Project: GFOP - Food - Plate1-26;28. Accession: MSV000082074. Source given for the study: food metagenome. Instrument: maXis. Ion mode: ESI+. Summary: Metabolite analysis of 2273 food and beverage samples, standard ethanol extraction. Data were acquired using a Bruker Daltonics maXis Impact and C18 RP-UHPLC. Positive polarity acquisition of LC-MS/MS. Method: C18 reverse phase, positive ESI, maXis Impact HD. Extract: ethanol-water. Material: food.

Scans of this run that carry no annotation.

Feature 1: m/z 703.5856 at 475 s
184.074:56.1
185.079:3.8
360.272:3.5
363.226:4.8
363.287:100.0
364.289:24.4
365.296:4.0
373.233:4.3
603.530:5.1
644.014:5.4

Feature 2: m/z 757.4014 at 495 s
109.032:0.5
127.039:0.9
155.144:0.5
167.030:1.3
184.074:2.1
195.100:0.6
211.094:0.6
339.142:12.1
340.144:2.0
353.159:2.9
357.110:0.5
357.152:9.1
358.158:1.7
371.166:1.6
372.169:0.5
375.251:4.1
376.254:1.2
393.259:0.6
403.281:2.9
404.286:1.0
427.232:0.6
441.246:5.5
441.298:0.6
442.249:1.1
585.255:2.5
655.326:0.6
656.340:0.5
757.399:100.0

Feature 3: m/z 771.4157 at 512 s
167.032:2.4
184.073:4.6
209.118:2.5
353.156:10.2
371.169:10.8
372.174:1.8
389.320:4.1
391.315:2.1
405.306:6.0
406.298:1.8
419.280:4.1
441.246:7.6
442.257:2.6
599.271:1.8
771.415:100.0

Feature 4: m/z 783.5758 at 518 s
184.074:21.1
403.283:100.0
404.287:23.3
405.291:3.9

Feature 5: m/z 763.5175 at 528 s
184.074:60.5
185.081:4.5
381.298:9.8
403.291:7.5
404.287:4.0
760.494:4.5
760.583:4.5
763.522:100.0

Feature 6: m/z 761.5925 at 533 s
184.074:75.5
185.077:7.1
381.298:8.5
403.283:100.0
404.287:16.3
405.288:4.0

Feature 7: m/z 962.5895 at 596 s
335.259:1.6
336.265:1.2
337.269:2.0
617.510:1.3
681.346:6.1
682.354:2.0
683.364:3.6
684.366:2.4
799.543:1.2
962.592:100.0

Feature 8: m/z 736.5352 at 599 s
733.555:0.6
736.535:100.0

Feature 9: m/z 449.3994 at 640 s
149.024:2.9
165.090:3.3
187.037:20.8
204.113:2.4
405.374:25.1
406.376:6.8
431.396:3.7
447.283:2.1
449.399:100.0

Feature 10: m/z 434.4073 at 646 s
125.059:77.6
126.063:15.2
137.092:18.4
138.067:40.9
151.075:19.5
164.083:30.0
165.090:100.0
166.096:45.0
167.069:22.0
194.088:10.6
205.121:11.4
207.106:12.8
221.116:12.4
431.384:51.3
432.373:18.4
432.421:12.1
434.410:59.1

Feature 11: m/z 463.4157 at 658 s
419.389:30.3
420.394:9.6
421.398:1.9
445.405:2.2
463.416:100.0

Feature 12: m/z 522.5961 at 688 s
522.597:100.0

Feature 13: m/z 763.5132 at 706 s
99.081:2.4
101.071:100.0
102.073:3.1
120.968:4.5
164.008:9.8
175.133:3.0
307.269:2.5
357.899:2.7
389.246:3.6
438.292:2.5
447.291:2.7
467.311:4.2
525.351:6.0
551.368:2.5
551.708:2.5
554.371:3.4
563.376:2.8
583.389:2.6
599.507:6.0
600.507:2.6
612.916:3.3
621.486:12.5
622.483:2.8
641.425:2.6
670.456:2.9
719.465:5.8
728.494:2.5
759.700:2.3
761.591:2.7
763.504:3.9

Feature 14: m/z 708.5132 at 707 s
439.205:13.8
440.203:4.9
495.268:63.9
496.271:19.2
497.274:3.8
551.330:95.8
552.252:3.1
552.332:38.6
553.290:2.7
553.339:7.7
577.432:2.2
607.393:100.0
608.393:45.1
609.401:8.2
663.454:97.7
664.460:46.4
665.464:9.8
666.475:3.0
687.480:2.5
708.503:2.7

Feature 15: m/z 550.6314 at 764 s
550.631:100.0
